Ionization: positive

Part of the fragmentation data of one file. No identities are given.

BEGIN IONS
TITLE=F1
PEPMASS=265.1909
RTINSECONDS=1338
265.1917 100
265.2253 4
265.2732 1
265.2941 1
END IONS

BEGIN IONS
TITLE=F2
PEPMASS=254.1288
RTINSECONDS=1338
254.1282 100
254.1406 39
END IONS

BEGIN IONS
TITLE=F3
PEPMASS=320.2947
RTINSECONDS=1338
320.2935 100
320.2991 54
320.3054 47
320.3231 6
320.3337 4
END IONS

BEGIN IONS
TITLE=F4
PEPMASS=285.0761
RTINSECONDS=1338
285.0757 100
285.0862 14
285.1101 5
END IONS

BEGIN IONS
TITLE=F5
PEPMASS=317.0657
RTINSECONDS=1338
317.0657 100
317.0768 13
317.1015 5
END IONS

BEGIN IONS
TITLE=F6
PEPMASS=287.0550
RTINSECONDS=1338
287.0530 100
287.0605 44
287.0662 18
287.0821 3
287.0875 3
END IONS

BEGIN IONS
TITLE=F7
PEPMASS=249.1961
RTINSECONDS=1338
249.1963 100
249.2721 2
249.3132 1
249.2872 1
249.2504 1
END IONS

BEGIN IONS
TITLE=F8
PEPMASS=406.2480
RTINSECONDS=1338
406.2486 100
406.2812 6
406.2945 6
406.3577 2
406.3437 2
406.3340 1
406.3982 1
406.3753 1
406.3197 1
406.7006 1
END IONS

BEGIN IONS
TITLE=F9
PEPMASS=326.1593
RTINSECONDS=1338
326.1602 100
326.1869 7
326.2010 6
326.2437 2
326.2611 1
326.2768 1
326.2961 1
326.3235 1
326.3148 1
END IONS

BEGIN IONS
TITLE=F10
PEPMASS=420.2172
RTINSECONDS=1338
420.2129 100
420.2520 5
420.3200 2
420.3026 1
420.3642 1
420.2944 1
420.4461 1
420.3740 1
420.3304 1
END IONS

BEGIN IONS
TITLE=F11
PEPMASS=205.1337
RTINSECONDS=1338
205.1335 100
205.1628 6
205.1992 2
205.2131 1
205.2255 1
205.2484 1
END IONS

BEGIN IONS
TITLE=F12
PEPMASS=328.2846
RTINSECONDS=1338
328.2849 100
328.2965 16
328.3216 5
END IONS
